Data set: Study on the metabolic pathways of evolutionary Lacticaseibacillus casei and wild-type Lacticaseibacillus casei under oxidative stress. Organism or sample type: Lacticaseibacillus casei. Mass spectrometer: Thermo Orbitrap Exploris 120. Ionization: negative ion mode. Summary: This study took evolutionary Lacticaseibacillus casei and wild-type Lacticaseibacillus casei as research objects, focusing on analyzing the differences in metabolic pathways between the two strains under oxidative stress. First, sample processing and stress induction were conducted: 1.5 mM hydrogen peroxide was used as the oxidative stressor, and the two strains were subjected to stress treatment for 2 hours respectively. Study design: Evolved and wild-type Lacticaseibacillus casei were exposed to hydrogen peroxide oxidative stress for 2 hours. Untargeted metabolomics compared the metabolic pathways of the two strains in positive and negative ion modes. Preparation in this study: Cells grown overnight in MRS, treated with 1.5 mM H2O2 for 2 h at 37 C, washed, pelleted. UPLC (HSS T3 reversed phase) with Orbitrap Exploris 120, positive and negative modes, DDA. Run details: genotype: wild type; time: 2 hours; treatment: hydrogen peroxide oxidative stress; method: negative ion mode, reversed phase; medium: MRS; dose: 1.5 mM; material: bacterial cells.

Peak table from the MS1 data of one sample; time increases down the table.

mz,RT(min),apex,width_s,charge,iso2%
261.0728,0.66,1.3e6,5,-,-
231.0277,0.66,1.3e6,3,-,-
604.0229,0.66,1.2e6,2,-,-
250.9728,0.66,1.1e6,3,-,-
301.0138,0.66,1.0e6,2,-,-
437.0705,0.66,8.4e5,2,-,-
168.9908,0.66,8.4e5,4,-,-
196.9760,0.66,8.2e5,2,-,-
186.9649,0.66,7.0e5,1,-,-
298.0443,0.66,6.3e5,1,-,-
338.0777,0.66,3.1e6,1,-,-
309.0636,0.66,2.9e6,2,-,-
154.9751,0.66,2.8e6,4,-,-
526.8333,0.66,2.8e6,2,-,-
381.0844,0.66,2.7e6,3,-,-
754.9985,0.66,2.5e6,2,-,-
159.9652,0.66,2.4e6,1,-,-
341.1086,0.66,2.0e6,4,-,-
291.0124,0.66,1.7e6,4,-,-
387.0714,0.66,1.6e6,3,-,-
405.0914,0.66,1.5e6,4,-,-
646.7909,0.66,1.4e6,2,-,-
575.0183,0.66,1.4e6,2,-,-
770.9728,0.66,1.3e6,3,-,-
608.8358,0.66,1.2e6,3,-,-
253.0136,0.66,1.1e6,3,-,-
473.0924,0.66,1.1e6,2,-,-
308.0673,0.66,9.2e5,1,-,-
137.9866,0.66,9.0e5,2,-,-
233.0244,0.66,7.6e5,1,-,-
454.9762,0.66,7.4e5,3,-,-
358.0658,0.66,7.3e5,3,-,-
168.9813,0.66,7.1e5,1,-,-
404.1048,0.66,7.0e5,4,-,-
365.0500,0.66,6.8e5,2,-,-
316.9097,0.66,6.8e5,2,-,-
182.9969,0.66,6.6e5,3,-,-
330.0703,0.66,6.3e5,1,-,-
214.9962,0.66,6.2e5,2,-,-
379.0682,0.66,4.8e5,2,-,-
94.9808,0.66,3.4e6,3,-,-
337.0583,0.66,3.2e6,2,-,-
367.1050,0.66,3.1e6,3,-,-
118.9986,0.66,2.8e6,3,-,-
300.0396,0.66,2.6e6,4,-,-
270.0288,0.66,2.2e6,2,-,-
323.0792,0.66,2.1e6,3,-,-
185.0222,0.66,2.0e6,4,-,-
548.8153,0.66,1.7e6,2,-,-
375.1151,0.66,1.6e6,4,-,-
450.8390,0.66,1.6e6,3,-,-
257.8111,0.66,1.5e6,1,-,-
497.0445,0.66,1.4e6,2,-,-
184.9857,0.66,1.4e6,4,-,-
328.0345,0.66,1.4e6,3,-,-
197.0222,0.66,1.2e6,3,-,-
256.0134,0.66,1.2e6,3,-,-
265.0135,0.66,1.1e6,2,-,-
352.8612,0.66,1.1e6,2,-,-
342.0858,0.66,1.1e6,1,-,-
243.0182,0.66,9.6e5,2,-,-
80.9748,0.66,8.6e5,3,-,-
624.8101,0.66,8.4e5,1,-,-
336.0617,0.66,8.0e5,1,-,-
213.0074,0.66,7.9e5,2,-,-
318.0598,0.66,6.8e5,2,-,-
261.0014,0.66,6.6e5,1,-,-
250.0571,0.66,6.6e5,3,-,-
254.9817,0.66,6.3e5,3,-,-
405.1271,0.66,5.3e5,3,-,-
122.9757,0.67,1.8e6,2,-,-
351.0736,0.67,1.6e6,2,-,-
259.8082,0.67,1.1e6,2,-,-
92.9280,0.67,9.2e5,2,-,-
196.9327,0.67,8.8e5,2,-,-
152.9863,0.67,8.4e5,3,-,-
170.9022,0.67,8.3e5,2,-,-
191.0562,0.67,7.9e5,3,-,-
348.1045,0.67,6.5e5,2,-,-
160.8422,0.67,6.5e5,1,-,-
284.9994,0.67,6.1e5,2,-,-
121.0295,0.67,5.4e5,3,-,-
195.8109,0.67,3.3e6,2,-,-
413.1090,0.67,3.0e6,2,-,-
154.9282,0.67,2.8e6,2,-,-
314.8956,0.67,2.3e6,2,-,-
199.8050,0.67,2.0e6,2,-,-
434.8651,0.67,1.8e6,2,-,-
470.0590,0.67,1.6e6,1,-,-
363.0714,0.67,1.5e6,2,-,-
275.0885,0.67,1.4e6,3,-,-
511.0844,0.67,1.2e6,1,-,-
156.9252,0.67,1.1e6,2,-,-
224.0235,0.67,1.0e6,2,-,-
344.0865,0.67,1.0e6,2,-,-
262.0568,0.67,9.9e5,2,-,-
247.0403,0.67,9.8e5,3,-,-
279.0527,0.67,9.8e5,2,-,-
162.8391,0.67,8.0e5,1,-,-
330.8694,0.67,7.9e5,2,-,-
395.0635,0.67,7.6e5,2,-,-
239.0346,0.67,4.6e5,2,-,-
174.0772,0.68,2.9e6,1,-,-
202.9963,0.68,2.7e6,1,-,-
354.1072,0.68,2.7e6,1,-,-
315.1311,0.68,2.6e6,2,-,-
265.0943,0.68,2.2e6,2,-,-
256.1303,0.68,2.1e6,1,-,-
247.0224,0.68,1.9e6,1,-,-
285.0828,0.68,1.7e6,2,-,-
306.0499,0.68,1.6e6,1,-,-
371.0985,0.68,1.4e6,1,-,-
293.0686,0.68,1.2e6,1,-,-
415.1245,0.68,1.0e6,1,-,-
321.0633,0.68,1.0e6,2,-,-
264.0726,0.68,9.8e5,5,-,-
215.1038,0.68,9.6e5,2,-,-
404.0275,0.68,9.1e5,1,-,-
334.1254,0.68,8.2e5,4,-,-
272.0542,0.68,8.1e5,2,-,-
159.0412,0.68,7.2e5,2,-,-
256.0595,0.68,7.0e5,2,-,-
402.0919,0.68,6.9e5,1,-,-
267.0722,0.68,6.8e5,5,-,-
94.9251,0.68,6.2e5,2,-,-
329.1094,0.68,6.1e5,3,-,-
310.0783,0.68,5.4e5,2,-,-
181.0177,0.68,3.4e6,2,-,-
471.1141,0.68,1.9e6,1,-,-
189.0041,0.68,1.8e6,3,-,-
304.1151,0.68,1.6e6,3,-,-
314.0759,0.68,1.4e6,2,-,-
350.0503,0.68,1.3e6,1,-,-
232.8930,0.68,1.2e6,2,-,-
542.0097,0.68,1.1e6,1,-,-
517.9983,0.68,1.0e6,1,-,-
312.0602,0.68,9.9e5,1,-,-
336.0503,0.68,6.8e5,2,-,-
267.1463,0.68,6.3e5,2,-,-
502.1081,0.68,5.2e5,1,-,-
394.0641,0.68,4.9e5,1,-,-
151.0248,0.68,4.7e5,2,-,-
188.0201,0.68,4.3e5,2,-,-
252.0724,0.69,2.0e6,2,-,-
273.1205,0.69,1.8e6,2,-,-
373.1364,0.69,1.7e6,2,-,-
318.0943,0.69,1.2e6,2,-,-
526.1197,0.69,1.1e6,1,-,-
316.1151,0.69,9.2e5,2,-,-
299.0285,0.69,7.8e5,2,-,-
459.1129,0.69,7.0e5,2,-,-
326.0393,0.69,6.4e5,1,-,-
276.1201,0.69,6.3e5,3,-,-
179.0661,0.69,5.9e5,3,-,-
350.0386,0.69,4.9e5,1,-,-
214.0833,0.69,4.8e5,2,-,-
237.0617,0.69,4.4e5,1,-,-
317.1467,0.69,1.7e6,3,-,-
201.0517,0.69,1.7e6,2,-,-
280.1039,0.69,1.5e6,3,-,-
332.1101,0.69,1.3e6,2,-,-
209.0667,0.69,1.3e6,5,-,-
362.1202,0.69,1.1e6,2,-,-
436.1574,0.69,1.0e6,2,-,-
469.1344,0.69,8.9e5,1,-,-
460.0282,0.69,8.2e5,2,-,-
258.1096,0.69,6.7e5,2,-,-
230.1147,0.69,6.1e5,3,-,-
337.1256,0.69,6.0e5,2,-,-
303.1309,0.69,5.7e5,2,-,-
620.2171,0.69,4.9e5,1,-,-
403.1470,0.69,4.8e5,2,-,-
330.1419,0.69,4.8e5,1,-,-
343.0901,0.69,4.5e5,3,-,-
361.1364,0.70,2.9e6,2,-,-
389.1315,0.70,2.4e6,2,-,-
460.1686,0.70,2.4e6,2,1,-
331.1259,0.70,1.7e6,2,-,-
246.1097,0.70,1.6e6,3,-,-
288.1201,0.70,1.5e6,2,-,-
345.1414,0.70,1.5e6,2,-,-
318.1307,0.70,1.4e6,2,-,-
430.1578,0.70,1.3e6,2,-,-
228.0627,0.70,1.1e6,2,-,-
339.0956,0.70,1.1e6,2,-,-
558.1436,0.70,8.7e5,2,-,-
349.1251,0.70,8.3e5,2,-,-
290.1357,0.70,8.3e5,2,-,-
491.1633,0.70,8.3e5,2,-,-
448.1693,0.70,7.8e5,1,-,-
375.1520,0.70,7.6e5,1,-,-
670.2054,0.70,7.3e5,2,-,-
381.1149,0.70,7.2e5,2,-,-
439.1244,0.70,7.1e5,2,-,-
203.1037,0.70,7.0e5,2,-,-
378.1516,0.70,7.0e5,1,-,-
269.0180,0.70,6.9e5,2,-,-
393.1525,0.70,6.9e5,1,-,-
201.0882,0.70,6.7e5,2,-,-
343.1254,0.70,6.6e5,2,-,-
